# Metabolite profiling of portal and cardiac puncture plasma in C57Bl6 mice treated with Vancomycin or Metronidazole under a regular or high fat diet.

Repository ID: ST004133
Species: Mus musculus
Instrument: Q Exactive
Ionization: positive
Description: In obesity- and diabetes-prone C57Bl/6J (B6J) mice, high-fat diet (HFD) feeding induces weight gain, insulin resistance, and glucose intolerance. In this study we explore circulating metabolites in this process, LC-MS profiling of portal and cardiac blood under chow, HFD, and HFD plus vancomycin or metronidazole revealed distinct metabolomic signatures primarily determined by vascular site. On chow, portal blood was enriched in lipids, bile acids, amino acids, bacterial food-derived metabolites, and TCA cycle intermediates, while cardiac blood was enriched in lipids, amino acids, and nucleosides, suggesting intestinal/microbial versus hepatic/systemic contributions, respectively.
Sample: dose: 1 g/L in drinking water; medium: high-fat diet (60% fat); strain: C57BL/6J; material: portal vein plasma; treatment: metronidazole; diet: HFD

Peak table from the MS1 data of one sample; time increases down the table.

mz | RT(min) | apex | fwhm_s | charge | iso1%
262.163 | 5.07 | 2.5e5 | 5 | - | -
466.172 | 5.07 | 2.3e5 | 3 | - | -
603.531 | 5.08 | 2.0e6 | 3 | 1 | 44
631.445 | 5.08 | 6.6e5 | 6 | 2 | 56
689.987 | 5.08 | 1.9e5 | 4 | - | -
136.061 | 5.09 | 2.6e5 | 6 | - | -
151.096 | 5.09 | 7.3e5 | 70 | - | -
522.873 | 5.09 | 2.5e5 | 5 | - | -
474.324 | 5.09 | 2.5e5 | 6 | 1 | 42
740.519 | 5.09 | 1.7e5 | 2 | 2 | 90
575.499 | 5.10 | 1.5e6 | 3 | 1 | 40
152.056 | 5.10 | 5.8e5 | 4 | - | -
660.967 | 5.10 | 2.9e5 | 5 | - | -
577.515 | 5.10 | 2.6e5 | 3 | 1 | 49
226.127 | 5.10 | 2.0e5 | 4 | - | -
342.137 | 5.11 | 2.1e5 | 5 | - | -
172.096 | 5.11 | 5.0e5 | 8 | 1 | 9
190.106 | 5.11 | 3.3e5 | 6 | - | -
493.350 | 5.12 | 3.4e5 | 8 | 2 | 73
602.927 | 5.12 | 5.2e5 | 7 | - | -
416.282 | 5.12 | 2.9e5 | 7 | - | -
202.052 | 5.13 | 2.6e5 | 5 | - | -
74.096 | 5.13 | 2.0e6 | 2 | - | -
391.099 | 5.13 | 6.5e5 | 3 | 1 | 17
711.999 | 5.13 | 2.2e5 | 5 | - | -
196.125 | 5.13 | 1.9e5 | 11 | - | -
215.062 | 5.13 | 1.6e5 | 2 | - | -
263.072 | 5.14 | 7.1e5 | 13 | - | -
256.174 | 5.14 | 5.9e5 | 23 | - | -
603.428 | 5.14 | 2.3e5 | 4 | - | -
390.102 | 5.14 | 1.6e5 | 3 | - | -
80.020 | 5.15 | 2.0e6 | 7 | 1 | 2
602.425 | 5.15 | 7.2e5 | 7 | - | -
573.404 | 5.15 | 7.1e5 | 8 | 2 | 62
328.230 | 5.15 | 4.3e5 | 7 | - | -
219.025 | 5.15 | 3.2e5 | 5 | - | -
711.498 | 5.15 | 2.6e5 | 7 | - | -
307.024 | 5.15 | 2.5e5 | 5 | - | -
305.155 | 5.15 | 1.9e5 | 7 | - | -
239.147 | 5.15 | 1.4e6 | 28 | - | -
